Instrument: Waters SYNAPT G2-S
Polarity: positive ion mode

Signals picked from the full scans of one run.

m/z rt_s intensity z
159.957 4 5.0e2 -
214.920 15 5.1e2 -
101.020 27 8.4e3 -
189.047 27 5.3e3 -
143.041 27 4.5e3 -
147.025 27 1.4e3 -
100.035 27 1.0e3 -
145.039 27 9.7e2 -
201.974 28 5.0e3 -
126.973 28 4.2e3 -
347.121 30 4.0e3 -
189.159 30 3.3e3 -
365.105 33 7.9e3 -
122.071 33 3.6e3 -
705.183 33 2.8e3 -
160.097 33 2.7e3 -
101.071 33 2.1e3 -
157.060 33 1.3e3 -
689.211 33 1.1e3 -
399.143 33 8.5e2 -
189.123 34 7.9e3 -
110.071 34 5.1e3 -
152.082 34 4.2e3 -
527.157 34 3.3e3 -
174.113 34 3.2e3 -
102.055 34 3.2e3 -
129.102 34 2.9e3 -
156.077 34 2.7e3 -
180.077 34 1.9e3 -
172.108 34 1.1e3 -
260.053 34 7.1e2 -
206.102 34 5.0e2 -
187.107 35 5.7e3 -
132.065 35 3.7e3 -
116.107 35 3.3e3 -
351.176 35 2.1e3 -
239.138 35 2.1e3 -
260.113 35 2.0e3 -
291.155 35 1.8e3 -
305.024 35 1.5e3 -
176.128 35 1.4e3 -
265.085 35 1.2e3 -
147.112 35 1.2e3 -
255.134 35 1.2e3 -
112.075 35 1.1e3 -
305.134 35 1.1e3 -
276.119 35 9.4e2 -
290.928 35 8.5e2 -
246.133 35 7.9e2 -
215.102 35 7.3e2 -
363.069 35 4.3e2 -
186.022 37 7.3e3 -
250.038 37 6.6e3 -
128.107 37 6.3e3 -
110.060 37 5.1e3 -
141.066 37 4.6e3 -
313.052 37 4.0e3 -
124.087 37 3.9e3 -
162.022 37 3.7e3 -
166.097 37 2.9e3 -
204.032 37 2.6e3 -
160.060 37 1.9e3 -
194.092 37 1.8e3 -
183.113 37 1.7e3 -
158.027 37 1.1e3 -
192.032 37 1.0e3 -
247.128 37 1.0e3 -
216.097 37 9.3e2 -
269.112 37 8.1e2 -
351.008 37 6.3e2 -
332.097 37 5.9e2 -
218.103 37 5.4e2 -
176.037 37 3.8e2 -
174.087 38 8.0e3 -
407.030 38 7.9e3 -
314.123 38 6.9e3 -
133.061 38 5.3e3 -
268.946 38 4.2e3 -
130.123 38 3.3e3 -
265.114 38 2.7e3 -
101.060 38 2.3e3 -
115.051 38 2.2e3 -
298.094 38 1.8e3 -
444.986 38 1.6e3 -
426.062 38 1.2e3 -
230.990 39 8.4e3 -
341.046 39 4.9e3 -
252.972 39 3.6e3 -
136.062 39 2.9e3 -
152.056 39 2.5e3 -
236.998 39 1.1e3 -
482.954 39 1.0e3 -
466.980 39 4.6e2 -
213.087 40 7.3e3 -
429.078 40 6.7e3 1
154.097 40 5.6e3 -
248.112 40 5.2e3 -
543.131 40 4.9e3 -
171.076 40 4.7e3 -
231.170 40 4.5e3 -
302.086 40 4.5e3 -
269.053 40 3.9e3 -
253.079 40 2.5e3 -
409.073 40 2.5e3 -
139.097 40 2.4e3 -
195.076 40 2.2e3 -
125.071 40 1.9e3 -
257.150 40 1.9e3 -
413.104 40 1.9e3 -
324.095 40 1.7e3 -
241.080 40 1.4e3 -
188.091 40 1.3e3 -
393.099 40 1.1e3 -
308.121 40 9.1e2 -
244.094 40 8.0e2 -
269.124 41 7.0e3 -
155.045 41 3.6e3 -
297.084 41 3.1e3 -
156.077 41 2.1e3 -
287.135 41 2.1e3 -
241.031 41 2.0e3 -
330.058 41 1.7e3 -
167.046 41 1.3e3 -
395.093 41 1.1e3 -
286.091 41 1.0e3 -
436.869 41 9.6e2 -
178.086 41 9.5e2 -
391.020 41 8.2e2 -
148.041 41 6.2e2 -
321.115 42 8.4e3 -
128.082 42 8.1e3 -
337.089 42 7.8e3 -
200.103 42 6.5e3 -
258.108 42 6.4e3 -
191.045 42 6.3e3 -
256.103 42 6.0e3 -
104.070 42 5.9e3 -
189.123 42 4.1e3 -
157.097 42 3.9e3 -
269.074 42 3.7e3 -
364.062 42 3.1e3 1
175.118 42 2.0e3 -
227.138 42 1.9e3 -
196.108 42 1.3e3 -
408.051 42 1.1e3 -
243.042 42 5.1e2 -
262.128 43 8.4e3 -
156.066 43 8.4e3 -
145.049 43 7.9e3 -
155.081 43 7.4e3 1
330.118 43 7.1e3 -
142.086 43 6.7e3 -
331.161 43 5.3e3 1
141.066 43 5.3e3 -
168.065 43 5.2e3 -
351.158 43 5.0e3 -
332.134 43 4.6e3 -
223.108 43 4.4e3 -
172.097 43 4.3e3 -
112.050 43 4.1e3 -
226.082 43 4.1e3 -
242.113 43 3.5e3 -
152.070 43 3.2e3 -
154.086 43 3.0e3 -
244.118 43 2.9e3 -
112.112 43 2.9e3 -
260.123 43 2.8e3 -
156.102 43 2.7e3 -
154.050 43 2.5e3 -
375.150 43 2.3e3 -
140.107 43 2.2e3 -
291.104 43 2.1e3 -
185.092 43 1.9e3 -
216.123 43 1.7e3 -
276.108 43 1.6e3 -
280.138 43 1.6e3 -
307.078 43 1.5e3 -
127.087 43 1.5e3 -
368.156 43 1.3e3 -
288.107 43 1.1e3 -
268.129 43 8.4e2 -
234.133 43 7.7e2 -
289.139 43 5.7e2 -
136.037 43 5.2e2 -
214.107 43 5.0e2 -
328.138 44 8.3e3 -
243.145 44 6.6e3 -
138.055 44 5.6e3 -
381.116 44 3.2e3 -
215.139 44 2.3e3 -
365.142 44 2.0e3 -
243.097 44 1.8e3 -
200.092 44 1.7e3 -
186.112 44 1.7e3 -
197.092 44 1.7e3 -
319.161 44 1.6e3 -
272.113 44 1.5e3 -
178.097 44 1.2e3 -
353.084 44 1.2e3 -
267.097 44 1.1e3 -
300.118 44 6.8e2 -
271.129 44 6.1e2 -
187.072 44 5.9e2 -
163.060 44 4.1e2 -
122.024 45 6.1e3 -
112.039 45 5.3e3 -
144.066 45 4.5e3 -
144.113 45 3.7e3 -
196.072 45 2.3e3 -
140.034 45 1.9e3 -
226.070 45 1.7e3 -
146.081 45 1.2e3 -
135.027 45 1.1e3 -
181.108 45 7.3e2 -
233.058 45 4.4e2 -
290.123 46 5.4e3 1
241.129 46 4.8e3 -
190.071 46 4.3e3 -
383.048 46 4.2e3 -
122.060 46 4.0e3 -
533.219 46 3.3e3 -
152.034 46 3.2e3 -
345.176 46 3.1e3 -
102.055 46 2.6e3 -
124.076 46 2.5e3 -
110.060 46 2.4e3 -
172.060 46 2.3e3 -
330.059 46 2.3e3 -
246.108 46 2.1e3 -
148.060 46 2.0e3 -
258.097 46 1.6e3 -
162.076 46 1.2e3 -
279.095 46 1.1e3 -
591.130 46 8.4e2 -
224.091 47 5.1e3 1
127.061 47 3.8e3 -
135.005 47 3.2e3 -
150.979 47 2.3e3 -
162.022 47 2.2e3 -
179.118 47 2.0e3 -
244.129 47 1.5e3 -
399.126 47 1.4e3 -
231.145 47 1.4e3 -
137.060 47 1.4e3 -
246.041 47 1.4e3 -
226.119 47 1.3e3 -
303.118 47 9.8e2 -
359.192 47 5.8e2 -
179.069 47 5.1e2 -
243.134 47 5.0e2 -
245.061 47 4.2e2 -
174.076 47 3.8e2 -
210.113 48 7.8e3 -
114.055 48 7.7e3 -
459.088 48 7.5e3 1
126.055 48 7.4e3 -
469.104 48 7.1e3 -
113.071 48 6.8e3 -
276.090 48 5.8e3 -
274.103 48 5.7e3 -
115.086 48 5.0e3 -
501.120 48 4.3e3 -
443.114 48 4.2e3 -
218.113 48 3.8e3 -
312.111 48 3.1e3 -
180.102 48 2.5e3 -
220.129 48 2.4e3 1
192.102 48 2.3e3 -
316.103 48 1.9e3 -
183.076 48 1.7e3 -
157.097 48 1.6e3 -
199.021 48 1.3e3 -
140.118 48 1.2e3 -
242.101 48 1.2e3 -
223.068 48 8.9e2 -
174.123 48 8.3e2 -
303.067 48 7.3e2 -
272.126 48 3.9e2 -
158.129 49 7.6e3 -
165.064 49 5.6e3 -
112.087 49 5.0e3 -
233.113 49 4.8e3 -
231.134 49 4.3e3 -
370.072 49 3.9e3 -
171.112 49 3.3e3 -
203.139 49 3.2e3 -
227.102 49 3.2e3 -
430.197 49 3.1e3 2
240.134 49 2.9e3 -
185.128 49 1.9e3 -
179.081 49 1.9e3 -
199.108 49 1.4e3 -
184.096 49 1.3e3 -
167.118 49 9.9e2 -
256.082 51 8.4e3 -
261.094 51 8.2e3 -
259.128 51 6.3e3 -
218.048 51 5.8e3 -
200.038 51 5.7e3 -
170.044 51 5.2e3 -
124.039 51 5.1e3 -
217.118 51 4.8e3 -
304.149 51 4.4e3 -
456.152 51 4.2e3 -
474.162 51 4.1e3 1
617.240 51 4.1e3 -
166.049 51 3.1e3 -
168.113 51 3.0e3 -
162.055 51 2.9e3 -
253.082 51 2.8e3 -
288.119 51 2.0e3 -
242.113 51 1.8e3 -
204.087 51 1.8e3 -
275.160 51 1.7e3 -
238.072 51 1.5e3 -
295.129 51 8.9e2 -
210.075 51 8.8e2 -
227.089 51 5.5e2 -
194.081 51 5.1e2 -
110.071 51 4.0e2 -
399.068 52 7.3e3 -
213.123 52 6.5e3 -
383.094 52 5.0e3 -
167.071 52 4.8e3 -
245.149 52 4.5e3 -
180.052 52 4.3e3 -
284.025 52 3.6e3 -
326.123 52 3.1e3 1
138.091 52 2.9e3 -
184.059 52 2.6e3 -
198.087 52 1.6e3 -
149.060 52 7.5e2 -
308.112 52 4.4e2 -
147.044 53 7.8e3 -
156.065 53 7.5e3 -
370.053 53 3.2e3 -
354.079 53 2.5e3 -
220.082 53 2.4e3 -
223.107 53 2.4e3 -
100.075 53 2.2e3 -
347.155 53 2.1e3 -
143.082 53 1.7e3 -
332.096 53 1.6e3 -
154.098 53 1.4e3 -
306.155 53 1.3e3 -
472.142 53 1.0e3 -
350.180 53 8.6e2 -
275.068 53 8.5e2 -
178.048 53 7.5e2 -
275.123 53 7.4e2 -
359.155 53 6.9e2 -
148.076 53 4.2e2 -
160.075 54 7.2e3 -
289.139 54 5.4e3 -
215.102 54 5.1e3 -
261.144 54 4.1e3 -
329.145 54 2.2e3 -
212.102 54 2.1e3 -
143.034 54 1.8e3 -
156.981 54 1.7e3 -
226.107 54 1.5e3 -
559.234 54 9.1e2 -
300.107 54 9.0e2 -
155.045 54 4.2e2 -
177.102 55 6.6e3 -
315.166 55 5.5e3 -
187.108 55 3.9e3 -
208.062 55 3.7e3 -
191.037 55 3.7e3 -
119.016 55 3.6e3 -
285.085 55 3.5e3 -
309.095 55 3.3e3 1
223.020 55 2.9e3 -
398.068 55 2.7e3 -
416.154 55 2.4e3 -
145.049 55 2.1e3 -
134.081 55 1.9e3 -
171.084 55 1.9e3 -
176.091 55 1.8e3 -
124.075 55 1.7e3 -
270.108 55 1.4e3 -
195.026 55 1.4e3 -
177.999 55 9.8e2 -
277.083 55 4.4e2 -
286.140 56 4.9e3 -
421.083 56 4.7e3 -
256.092 56 4.6e3 -
229.118 56 4.5e3 1
180.102 56 3.0e3 -
113.023 56 2.9e3 -
183.112 56 2.4e3 -
169.097 56 2.3e3 -
158.081 56 2.2e3 -
483.084 56 1.9e3 -
227.139 56 1.8e3 -
242.065 56 1.8e3 -
621.140 56 1.6e3 -
327.068 56 1.3e3 -
165.102 56 1.1e3 -
605.166 56 8.0e2 -
